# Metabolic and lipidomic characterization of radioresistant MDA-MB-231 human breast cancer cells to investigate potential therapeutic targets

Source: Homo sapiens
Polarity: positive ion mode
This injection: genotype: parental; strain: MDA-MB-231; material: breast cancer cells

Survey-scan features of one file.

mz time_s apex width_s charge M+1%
786.7 1 1.1e5 1 - -
578.9 2 3.5e4 3 - -
800.8 2 5.2e4 1 - -
802.3 2 6.2e4 11 - -
801.1 3 5.7e4 8 - -
758.5 3 3.7e4 9 - -
563.2 3 4.3e4 4 - -
785.5 3 3.5e4 8 - -
818.7 3 4.4e4 3 - -
610.8 3 4.1e4 4 1 51
786.5 4 1.0e5 2 - -
1010.8 4 5.9e4 1 - -
610.4 4 3.4e4 3 - -
507.6 5 5.0e4 3 - -
786.1 5 4.0e4 3 - -
800.8 5 5.7e4 3 - -
803.4 6 6.4e4 2 - -
595.1 6 3.6e4 4 - -
1011.5 6 9.8e4 1 - -
761.6 6 4.9e4 3 1 46
720.5 6 3.9e4 4 - -
1009.2 7 3.5e4 4 - -
1013.1 7 4.7e4 7 - -
734.6 7 3.3e4 4 - -
507.7 7 4.6e4 1 - -
732.5 7 6.2e4 3 - -
802.5 8 5.3e4 3 - -
787.1 8 9.9e4 6 - -
761.3 8 4.4e4 3 - -
611.0 8 3.2e4 5 - -
507.6 8 4.4e4 4 1 41
610.8 8 3.8e4 10 - -
1011.0 8 8.9e4 2 - -
802.9 8 7.3e4 2 - -
800.6 9 5.0e4 5 - -
563.3 9 3.4e4 1 - -
784.8 9 3.2e4 4 - -
804.0 9 4.6e4 4 - -
1013.5 9 4.1e4 5 - -
786.0 9 3.7e4 1 - -
507.6 9 4.4e4 4 1 42
1009.4 9 3.6e4 8 - -
759.9 9 3.3e4 2 - -
761.8 10 4.4e4 2 - -
1011.0 10 8.3e4 1 - -
760.7 10 8.7e4 1 - -
1012.6 10 6.2e4 3 - -
785.2 10 3.4e4 3 - -
578.4 10 3.3e4 3 - -
578.7 10 3.2e4 9 - -
785.6 10 3.7e4 5 - -
720.6 10 3.8e4 5 - -
1013.1 11 5.4e4 9 - -
760.5 11 1.0e5 8 1 57
787.8 11 6.8e4 9 - -
800.9 11 5.9e4 6 - -
804.5 11 3.3e4 4 - -
803.0 11 7.9e4 12 - -
788.2 11 6.0e4 7 - -
802.2 11 5.2e4 5 - -
1010.5 11 6.0e4 4 - -
594.9 11 5.1e4 8 - -
610.7 11 3.3e4 13 - -
1011.7 11 9.0e4 3 - -
732.5 11 5.2e4 4 - -
746.6 11 3.2e4 10 - -
761.5 12 5.6e4 4 - -
734.5 12 3.3e4 7 - -
563.1 12 4.1e4 11 - -
788.4 12 5.6e4 11 - -
1012.6 12 7.5e4 4 1 60
818.9 12 5.4e4 8 - -
785.8 12 3.5e4 4 - -
758.2 12 3.2e4 3 - -
786.7 12 1.1e5 10 - -
818.3 12 3.3e4 3 - -
803.3 13 7.4e4 2 - -
1010.6 13 5.0e4 3 - -
578.8 13 3.8e4 7 - -
801.1 13 5.4e4 7 - -
594.9 13 3.8e4 2 - -
1009.3 13 3.2e4 7 - -
787.2 13 9.0e4 7 - -
1013.6 13 4.1e4 3 - -
800.7 14 5.8e4 1 - -
758.4 14 3.1e4 1 - -
1011.4 14 9.4e4 9 1 88
804.1 14 4.5e4 12 - -
819.9 14 4.0e4 18 - -
784.7 14 3.4e4 4 - -
507.6 14 6.0e4 4 - -
595.2 14 3.7e4 2 - -
804.1 14 4.5e4 6 - -
563.2 14 3.8e4 6 - -
784.6 14 3.6e4 4 - -
720.4 14 3.4e4 3 1 52
819.2 14 6.0e4 8 - -
761.5 14 4.7e4 12 1 60
594.8 14 3.9e4 8 - -
610.9 14 3.6e4 9 - -
1009.2 14 3.1e4 5 - -
1011.9 14 7.0e4 2 - -
802.6 14 5.7e4 2 - -
507.6 16 4.3e4 3 - -
788.5 16 5.3e4 8 - -
801.2 16 4.6e4 2 - -
760.6 16 8.7e4 7 - -
1010.7 16 4.8e4 5 - -
761.8 17 3.5e4 2 - -
803.5 18 5.6e4 3 - -
800.6 18 4.5e4 3 - -
804.0 18 4.1e4 8 - -
1012.9 19 3.5e4 5 - -
610.6 19 3.2e4 21 - -
800.7 19 5.4e4 9 - -
787.3 19 9.5e4 9 - -
819.2 20 4.4e4 2 - -
786.7 20 9.9e4 6 - -
1012.2 20 6.4e4 9 - -
786.1 20 5.2e4 1 - -
761.2 20 4.1e4 3 1 57
507.6 20 4.0e4 4 1 49
802.4 20 5.2e4 4 - -
803.7 20 5.0e4 2 - -
800.2 20 3.2e4 4 - -
1011.0 21 7.1e4 3 - -
563.1 21 3.5e4 10 - -
720.3 21 3.3e4 2 - -
787.0 21 8.6e4 1 - -
563.3 21 3.2e4 5 - -
1013.2 23 4.0e4 8 - -
820.1 23 3.2e4 7 1 69
800.9 23 6.4e4 12 - -
787.9 23 6.0e4 12 - -
1010.3 23 3.2e4 3 - -
788.0 23 6.9e4 8 - -
761.5 23 6.0e4 5 - -
758.4 23 3.8e4 6 - -
803.3 23 6.2e4 2 - -
594.2 23 3.6e4 5 - -
1010.5 24 4.5e4 5 - -
720.4 24 3.6e4 4 - -
1011.4 25 8.3e4 8 - -
818.9 25 5.8e4 10 - -
788.5 25 5.7e4 5 - -
507.6 25 4.5e4 4 - -
784.6 25 3.3e4 1 - -
819.0 25 4.7e4 13 1 67
800.3 25 4.4e4 2 - -
802.7 25 7.4e4 2 - -
1012.9 25 6.1e4 4 - -
786.0 25 5.0e4 1 - -
758.4 25 3.8e4 16 - -
746.5 25 3.5e4 10 - -
611.0 25 3.4e4 7 - -
786.6 25 1.1e5 5 - -
1011.4 25 9.3e4 2 - -
786.4 25 6.9e4 1 - -
507.6 25 4.8e4 4 - -
804.2 25 4.2e4 5 - -
819.7 25 3.7e4 6 - -
758.6 25 3.6e4 5 1 76
594.9 25 4.4e4 11 - -
734.6 25 3.3e4 4 1 55
1010.6 25 4.8e4 1 - -
1011.1 26 8.7e4 2 - -
803.0 26 7.8e4 16 1 69
786.0 26 4.8e4 2 - -
784.7 26 3.8e4 3 - -
785.4 26 3.4e4 14 - -
789.4 26 3.3e4 4 - -
761.4 26 6.4e4 3 1 46
802.2 26 4.8e4 3 - -
1011.4 26 1.1e5 21 - -
563.2 26 4.2e4 3 - -
1011.9 26 5.8e4 3 - -
563.1 26 3.4e4 5 - -
507.6 28 4.7e4 7 1 47
786.5 28 9.0e4 1 - -
800.4 28 4.6e4 2 - -
1013.6 28 3.9e4 4 - -
732.5 28 5.7e4 8 - -
1010.5 28 4.3e4 3 - -
720.4 28 3.8e4 9 - -
563.1 28 3.6e4 6 - -
787.2 29 1.0e5 8 - -
819.1 29 5.9e4 12 1 56
804.4 29 3.8e4 2 - -
592.9 29 3.3e4 8 - -
1012.5 29 7.3e4 7 1 66
594.5 29 3.5e4 0 - -
760.6 29 1.2e5 14 1 46
758.2 29 3.3e4 7 - -
788.0 29 6.7e4 10 - -
819.3 29 4.8e4 2 1 66
803.9 29 4.9e4 4 - -
1009.4 29 3.2e4 7 - -
804.2 30 5.0e4 8 - -
818.2 30 3.5e4 4 - -
820.4 30 3.1e4 2 - -
